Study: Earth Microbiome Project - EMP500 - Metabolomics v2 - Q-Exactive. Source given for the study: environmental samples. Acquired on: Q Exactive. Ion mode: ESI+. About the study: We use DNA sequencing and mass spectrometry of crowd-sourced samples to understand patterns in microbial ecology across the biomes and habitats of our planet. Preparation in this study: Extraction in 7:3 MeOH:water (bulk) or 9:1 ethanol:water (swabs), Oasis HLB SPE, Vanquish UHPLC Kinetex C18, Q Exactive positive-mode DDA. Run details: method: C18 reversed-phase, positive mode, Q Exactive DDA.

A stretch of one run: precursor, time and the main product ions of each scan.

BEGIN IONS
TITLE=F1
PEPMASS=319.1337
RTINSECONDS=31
86.0965 100
319.1336 71
58.0656 27
END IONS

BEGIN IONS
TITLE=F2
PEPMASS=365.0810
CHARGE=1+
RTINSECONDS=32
86.0965 100
365.0808 48
58.0656 28
END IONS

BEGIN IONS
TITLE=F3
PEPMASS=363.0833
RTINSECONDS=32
86.0965 100
363.0831 48
58.0656 27
END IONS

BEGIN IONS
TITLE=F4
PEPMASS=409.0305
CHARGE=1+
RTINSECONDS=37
86.0965 100
58.0656 28
409.0305 26
END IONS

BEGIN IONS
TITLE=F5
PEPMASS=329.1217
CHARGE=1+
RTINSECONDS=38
86.0965 100
329.1221 72
58.0656 24
END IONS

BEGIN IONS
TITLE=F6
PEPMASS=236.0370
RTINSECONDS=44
236.0384 100
58.0656 49
190.9836 45
59.0689 14
227.0053 13
201.0682 3
166.0536 3
59.0734 3
199.0709 3
138.0219 1
155.0077 1
156.0154 1
70.0655 1
155.0207 1
84.0810 1
60.0766 1
162.9872 1
END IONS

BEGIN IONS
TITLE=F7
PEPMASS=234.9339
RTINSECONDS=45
58.0656 100
154.0179 18
234.9341 13
59.0734 11
198.0677 6
200.0646 6
156.0148 5
189.9757 5
110.0712 4
70.0654 3
161.9811 2
155.0069 2
END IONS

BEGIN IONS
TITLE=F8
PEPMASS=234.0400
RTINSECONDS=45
234.0413 100
188.9866 47
58.0656 38
59.0689 15
199.0713 6
125.0152 5
155.0210 5
153.0098 4
154.0161 3
59.0733 2
60.0768 2
126.0187 2
74.0602 1
136.0620 1
155.0094 1
END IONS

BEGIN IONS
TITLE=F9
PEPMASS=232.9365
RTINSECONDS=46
58.0656 100
154.0179 32
232.9363 19
59.0734 11
198.0680 11
153.0099 5
187.9791 4
125.0154 3
74.0604 3
END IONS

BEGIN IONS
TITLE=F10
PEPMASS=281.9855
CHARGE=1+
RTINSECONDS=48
281.9857 100
58.0656 35
236.9311 32
59.0689 14
156.0150 13
200.9676 5
201.0685 3
59.0626 3
245.0179 2
59.0733 2
127.0123 2
60.0767 1
72.0806 1
END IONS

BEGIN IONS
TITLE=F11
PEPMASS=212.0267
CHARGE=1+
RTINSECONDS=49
212.0269 100
58.0656 80
59.0734 15
73.0888 5
100.1120 4
86.0964 3
203.0118 2
END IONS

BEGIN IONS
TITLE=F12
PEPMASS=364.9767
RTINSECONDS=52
86.0965 100
58.0656 33
364.9812 3
END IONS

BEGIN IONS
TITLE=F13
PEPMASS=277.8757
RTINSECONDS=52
232.9362 100
58.0656 96
59.0690 35
154.0181 34
198.9717 24
118.0413 20
168.9645 16
196.9595 13
199.0713 9
170.9625 8
204.0323 8
243.0210 8
198.9553 7
59.0625 6
59.0734 5
152.9363 4
87.9382 4
129.0195 4
134.8420 4
196.9399 4
70.0655 3
END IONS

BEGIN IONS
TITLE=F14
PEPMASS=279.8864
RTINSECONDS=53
234.9339 100
58.0656 80
59.0690 31
154.0182 30
279.8852 21
198.9707 18
200.9678 16
199.0717 6
118.0410 6
170.9630 6
236.0935 6
156.0147 5
198.9553 5
136.0624 5
153.0103 5
59.0734 4
120.0809 4
245.0192 4
159.9023 3
72.0548 3
68.9170 3
71.0896 3
END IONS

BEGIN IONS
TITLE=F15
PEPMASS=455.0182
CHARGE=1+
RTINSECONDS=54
86.0964 100
58.0656 30
455.0185 18
END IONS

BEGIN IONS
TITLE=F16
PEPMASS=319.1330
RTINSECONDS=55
86.0965 100
319.1335 68
58.0656 28
END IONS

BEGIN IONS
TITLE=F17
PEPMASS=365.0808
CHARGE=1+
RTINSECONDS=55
86.0965 100
365.0808 47
58.0656 35
END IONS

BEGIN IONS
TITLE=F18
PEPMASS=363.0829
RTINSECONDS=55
86.0965 100
363.0830 49
58.0656 31
END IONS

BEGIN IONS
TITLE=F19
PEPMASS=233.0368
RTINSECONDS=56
233.0369 100
58.0656 58
154.0179 8
198.0683 6
59.0735 4
153.0101 3
74.0602 3
187.9790 3
125.0149 2
216.0654 1
84.9597 1
END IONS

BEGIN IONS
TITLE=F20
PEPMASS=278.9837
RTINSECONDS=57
278.9839 100
58.0656 59
197.9672 17
199.9653 17
59.0734 5
198.0677 4
125.0153 3
244.0166 2
233.9257 2
180.1022 2
153.0099 2
91.0543 2
END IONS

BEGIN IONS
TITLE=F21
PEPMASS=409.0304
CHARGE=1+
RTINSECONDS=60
86.0965 100
409.0305 33
58.0656 28
END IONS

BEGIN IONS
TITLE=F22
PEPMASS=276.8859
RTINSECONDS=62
58.0656 100
197.9674 33
276.8857 20
198.0681 6
59.0734 5
153.0104 5
125.0152 4
242.0175 3
231.9286 3
120.0809 2
END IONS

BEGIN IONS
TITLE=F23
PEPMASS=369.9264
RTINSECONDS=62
369.9264 100
58.0656 74
324.8714 42
197.9672 33
59.0689 27
243.0207 4
164.1023 3
324.9071 3
291.0091 3
158.1620 2
119.0440 2
169.9690 2
333.9836 2
127.0323 2
105.9512 2
END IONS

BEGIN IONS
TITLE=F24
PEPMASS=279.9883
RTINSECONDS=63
171.0061 100
208.0126 97
168.9905 62
279.9884 45
234.9341 15
210.9883 14
58.0655 13
180.0065 11
234.0533 11
196.0012 10
198.0169 9
59.0690 6
177.9907 4
154.0176 4
200.9685 4
95.0603 4
192.0058 3
198.9715 3
178.9992 2
181.0017 2
222.0281 2
194.0216 2
221.0332 2
END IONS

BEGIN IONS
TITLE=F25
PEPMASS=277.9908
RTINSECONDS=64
277.9910 100
232.9360 44
58.0656 41
154.0179 16
59.0688 14
198.9710 12
118.0414 10
196.9587 7
168.9645 5
170.9620 5
198.9556 4
243.0221 3
59.0734 3
101.8851 3
68.9813 2
64.9720 2
60.0767 2
65.9677 2
END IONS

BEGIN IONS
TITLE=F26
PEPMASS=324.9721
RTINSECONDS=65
58.0656 100
324.9730 35
59.0734 9
244.0156 7
198.9569 4
125.0152 3
198.0680 2
162.0916 2
279.8722 2
END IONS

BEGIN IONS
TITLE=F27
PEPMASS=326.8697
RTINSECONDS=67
58.0656 100
199.9650 13
127.0122 10
200.0648 6
281.9128 5
59.0734 5
326.8710 5
155.0072 5
59.0690 3
281.8839 3
162.0915 2
END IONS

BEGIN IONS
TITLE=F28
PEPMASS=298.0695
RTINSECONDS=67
208.0127 100
136.0617 42
171.0061 36
168.9906 19
298.0693 16
234.0533 9
198.0164 9
180.0066 6
210.9886 5
196.0012 4
222.0282 3
236.0684 3
END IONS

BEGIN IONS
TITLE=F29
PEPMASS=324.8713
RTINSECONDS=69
58.0656 100
59.0734 10
244.0152 5
125.0151 4
198.9575 3
153.0098 3
197.9671 2
162.0912 2
170.9625 2
198.0681 2
END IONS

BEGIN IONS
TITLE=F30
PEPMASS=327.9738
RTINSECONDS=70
327.9740 100
58.0655 56
282.9192 41
156.0145 27
59.0689 23
200.9690 11
253.1568 5
193.8945 5
95.9566 4
284.3347 4
306.9399 4
108.8599 4
91.0581 4
END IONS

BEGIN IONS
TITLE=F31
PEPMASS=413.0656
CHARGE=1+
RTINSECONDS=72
86.0965 100
58.0656 35
413.0682 25
87.0997 5
59.0689 2
END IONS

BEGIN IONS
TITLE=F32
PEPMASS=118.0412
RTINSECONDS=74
76.9331 100
94.9435 75
59.0734 42
58.0655 27
112.9541 19
59.9306 12
72.0810 4
72.9374 3
57.9352 3
90.9477 2
114.9565 2
END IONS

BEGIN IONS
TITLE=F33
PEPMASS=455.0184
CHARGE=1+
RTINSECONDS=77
86.0965 100
58.0656 32
455.0185 18
END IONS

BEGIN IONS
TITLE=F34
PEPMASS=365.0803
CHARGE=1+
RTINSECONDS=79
86.0965 100
365.0808 51
58.0656 31
END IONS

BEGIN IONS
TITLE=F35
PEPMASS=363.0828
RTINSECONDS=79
86.0965 100
363.0832 57
58.0656 30
END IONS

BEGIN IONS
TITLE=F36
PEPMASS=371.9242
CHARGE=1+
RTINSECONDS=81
371.9243 100
58.0656 70
326.8695 40
199.9650 29
59.0689 26
164.1024 3
171.9664 3
163.0944 3
245.0185 2
119.0442 2
118.0409 2
60.0766 2
170.9624 2
90.0467 2
291.0069 2
END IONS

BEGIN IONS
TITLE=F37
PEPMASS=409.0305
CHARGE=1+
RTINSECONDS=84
86.0965 100
409.0305 32
58.0656 27
END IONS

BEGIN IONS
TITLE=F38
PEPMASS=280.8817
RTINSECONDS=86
58.0656 100
199.9657 70
280.8811 48
154.0175 36
98.1200 8
119.0496 7
79.9749 6
END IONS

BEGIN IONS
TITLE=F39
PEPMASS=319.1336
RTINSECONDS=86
86.0965 100
319.1337 58
58.0655 26
END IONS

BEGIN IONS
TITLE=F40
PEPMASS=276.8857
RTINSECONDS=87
58.0656 100
197.9673 23
276.8867 12
59.0733 8
198.0675 8
153.0100 7
231.9286 5
125.0156 4
242.0159 3
END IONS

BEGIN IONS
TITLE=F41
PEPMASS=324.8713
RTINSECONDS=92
58.0656 100
197.9673 7
244.0154 6
59.0734 5
324.8707 3
198.9570 3
125.0150 3
162.0910 3
163.0990 2
170.9628 2
END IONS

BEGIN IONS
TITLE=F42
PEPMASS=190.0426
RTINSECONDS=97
58.0656 100
162.0548 57
181.0374 8
59.0690 4
167.0310 3
86.0964 3
87.1044 2
END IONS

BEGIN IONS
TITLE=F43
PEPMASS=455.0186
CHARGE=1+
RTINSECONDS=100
86.0965 100
58.0656 30
455.0187 16
END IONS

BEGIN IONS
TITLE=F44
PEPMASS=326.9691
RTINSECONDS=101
58.0656 100
326.9698 88
199.9653 46
155.0071 7
119.0490 7
281.9121 6
127.0119 6
91.0542 4
266.9658 4
271.0953 4
91.9603 4
59.0688 3
END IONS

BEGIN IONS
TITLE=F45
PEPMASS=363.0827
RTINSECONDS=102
86.0965 100
363.0832 53
58.0656 33
END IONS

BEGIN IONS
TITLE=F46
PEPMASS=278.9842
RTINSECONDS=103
278.9838 100
58.0656 58
197.9671 11
199.9654 9
198.0683 5
59.0733 4
125.0149 3
149.0238 3
251.1266 3
270.7533 3
143.9460 2
END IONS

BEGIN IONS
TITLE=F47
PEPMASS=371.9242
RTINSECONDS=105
371.9244 100
58.0656 56
326.8690 35
59.0689 27
199.9651 25
164.1021 4
118.0413 4
245.9525 3
163.0942 3
245.0188 3
213.1600 2
86.0620 2
101.8808 2
END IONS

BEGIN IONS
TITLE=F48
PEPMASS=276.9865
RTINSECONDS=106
276.9865 100
58.0656 60
197.9677 19
198.0671 4
59.0734 4
162.0912 4
242.0153 4
78.0216 3
50.9130 3
END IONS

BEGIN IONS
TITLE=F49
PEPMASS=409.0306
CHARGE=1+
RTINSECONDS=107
86.0965 100
409.0305 32
58.0656 27
END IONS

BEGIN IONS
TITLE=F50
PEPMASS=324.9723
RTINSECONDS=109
58.0656 100
324.9731 32
197.9670 6
244.0153 6
59.0734 5
125.0153 3
153.0101 2
162.0912 2
END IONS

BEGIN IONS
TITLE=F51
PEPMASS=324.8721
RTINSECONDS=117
58.0656 100
244.0156 7
197.9667 7
59.0734 6
198.9578 4
125.0154 3
324.8703 3
198.0683 2
162.0915 2
END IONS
